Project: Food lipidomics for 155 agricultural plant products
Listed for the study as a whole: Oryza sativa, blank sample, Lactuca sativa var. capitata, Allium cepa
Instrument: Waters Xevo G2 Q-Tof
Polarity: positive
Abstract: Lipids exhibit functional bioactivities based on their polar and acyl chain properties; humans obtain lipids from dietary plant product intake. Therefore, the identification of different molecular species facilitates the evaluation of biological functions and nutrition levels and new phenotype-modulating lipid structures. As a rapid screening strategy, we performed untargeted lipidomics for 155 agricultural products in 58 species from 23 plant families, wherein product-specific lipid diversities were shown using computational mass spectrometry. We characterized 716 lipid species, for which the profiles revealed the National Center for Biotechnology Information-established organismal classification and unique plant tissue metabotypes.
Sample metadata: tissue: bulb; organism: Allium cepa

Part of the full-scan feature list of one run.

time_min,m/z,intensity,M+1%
2.74,567.379,2.9e2,-
2.74,391.282,5.2e2,-
2.75,271.274,4.0e2,-
2.75,690.509,5.4e2,-
2.75,420.355,4.6e2,-
2.76,396.350,8.1e2,-
2.76,710.475,4.4e2,-
2.76,329.327,3.0e2,-
2.76,381.323,4.3e2,-
2.76,380.315,4.0e2,-
2.76,412.344,3.3e2,-
2.77,190.958,9.7e2,-
2.78,285.298,5.7e2,-
2.79,329.322,5.4e2,-
2.79,778.538,2.9e2,-
2.79,688.487,8.8e2,-
2.80,380.314,7.8e2,-
2.80,241.203,2.9e2,-
2.81,391.287,5.6e2,-
2.81,712.497,3.8e2,-
2.82,396.341,3.0e2,-
2.82,756.553,2.9e2,-
2.82,771.651,2.8e2,-
2.83,229.193,5.1e2,-
2.83,245.178,4.5e2,-
2.83,163.149,4.2e2,-
2.83,444.369,3.4e2,-
2.83,226.181,2.9e2,-
2.83,444.376,5.2e2,-
2.83,181.157,3.2e2,-
2.84,211.166,6.3e2,-
2.84,287.227,5.6e2,-
2.84,689.471,4.2e2,-
2.84,198.187,3.8e2,-
2.84,689.498,3.1e2,-
2.84,688.481,6.1e2,-
2.84,445.389,4.3e2,-
2.84,199.173,4.1e2,-
2.84,690.495,3.3e2,49
2.85,118.088,3.9e2,-
